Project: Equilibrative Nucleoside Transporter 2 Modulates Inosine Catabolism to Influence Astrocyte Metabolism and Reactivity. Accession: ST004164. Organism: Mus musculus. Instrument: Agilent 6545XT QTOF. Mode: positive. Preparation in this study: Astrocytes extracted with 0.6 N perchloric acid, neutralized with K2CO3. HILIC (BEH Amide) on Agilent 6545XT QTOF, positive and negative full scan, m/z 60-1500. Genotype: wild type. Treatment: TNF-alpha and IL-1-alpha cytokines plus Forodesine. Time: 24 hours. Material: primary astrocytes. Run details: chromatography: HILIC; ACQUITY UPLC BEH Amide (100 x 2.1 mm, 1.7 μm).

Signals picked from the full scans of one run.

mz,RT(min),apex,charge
130.050,5.62,3.7e2,-
107.086,5.62,3.7e2,-
346.127,5.63,6.0e2,-
251.982,5.63,4.8e2,-
142.947,5.64,7.6e2,-
124.076,5.64,4.5e2,-
100.076,5.64,4.0e2,-
137.097,5.64,3.9e2,-
139.075,5.65,3.9e2,-
125.071,5.65,3.5e2,-
294.854,5.66,5.7e2,-
278.880,5.67,5.9e2,-
122.081,5.67,4.8e2,-
153.091,5.67,4.4e2,-
180.904,5.67,4.2e2,-
104.071,5.67,4.0e2,-
414.812,5.67,3.4e2,-
153.138,5.67,2.9e2,-
183.102,5.67,2.7e2,-
291.130,5.67,8.0e2,-
111.044,5.67,3.6e2,-
139.051,5.68,4.7e2,-
155.070,5.68,4.4e2,-
196.876,5.68,4.3e2,-
750.149,5.70,7.3e2,-
766.122,5.70,6.7e2,-
127.075,5.70,3.1e2,-
79.054,5.71,4.6e2,-
113.060,5.71,4.5e2,-
405.009,5.71,4.4e2,-
287.089,5.72,7.6e2,-
56.049,5.72,5.9e2,-
129.102,5.72,4.2e2,-
342.018,5.73,1.1e3,-
341.988,5.73,9.5e2,-
408.071,5.73,3.8e2,-
158.951,5.74,5.2e2,-
405.095,5.74,5.0e2,-
288.085,5.74,3.5e2,-
304.097,5.75,1.1e3,-
389.121,5.75,1.1e3,-
244.039,5.75,7.3e2,-
451.141,5.75,6.4e2,-
366.053,5.76,1.0e3,-
167.067,5.76,8.4e2,-
326.013,5.76,7.6e2,-
382.074,5.76,4.3e2,-
102.091,5.76,3.5e2,-
364.065,5.76,3.1e2,-
205.154,5.77,1.2e3,-
121.064,5.77,2.9e2,-
357.961,5.78,3.5e2,-
290.146,5.78,3.1e2,-
164.930,5.81,3.5e2,-
153.138,5.82,4.0e2,-
146.165,5.82,3.5e2,-
174.896,5.82,4.7e2,-
437.097,5.82,3.4e2,-
743.754,5.82,2.8e2,-
250.987,5.82,2.8e2,-
116.071,5.83,5.8e2,-
180.904,5.83,5.7e2,-
278.880,5.83,3.8e2,-
142.948,5.84,5.1e2,-
196.877,5.84,4.5e2,-
124.076,5.85,3.8e2,-
743.085,5.86,5.0e2,3
112.076,5.86,3.0e2,-
726.152,5.87,5.8e2,-
111.044,5.87,3.6e2,-
182.081,5.88,7.4e2,-
1036.975,5.88,4.7e2,-
154.086,5.88,3.8e2,-
408.178,5.88,3.3e2,-
1014.996,5.89,9.4e2,-
258.110,5.89,9.3e2,-
1052.949,5.89,3.0e2,-
226.107,5.89,2.7e2,-
551.965,5.90,9.1e2,-
101.060,5.91,4.7e2,-
583.913,5.92,5.7e2,-
109.051,5.92,3.7e2,-
123.055,5.92,3.4e2,-
113.060,5.92,6.2e2,-
712.190,5.92,6.1e2,-
337.142,5.92,3.8e2,-
153.138,5.92,3.4e2,-
115.076,5.93,5.0e2,-
112.051,5.93,3.3e2,-
360.032,5.94,7.9e2,-
108.080,5.94,3.4e2,-
156.139,5.94,3.0e2,-
344.058,5.95,6.2e2,-
139.094,5.95,2.9e2,-
121.064,5.96,2.7e2,-
111.080,5.97,6.6e2,-
152.070,5.97,4.7e2,-
195.138,5.97,3.3e2,-
183.102,5.97,2.9e2,-
155.070,5.98,4.0e2,-
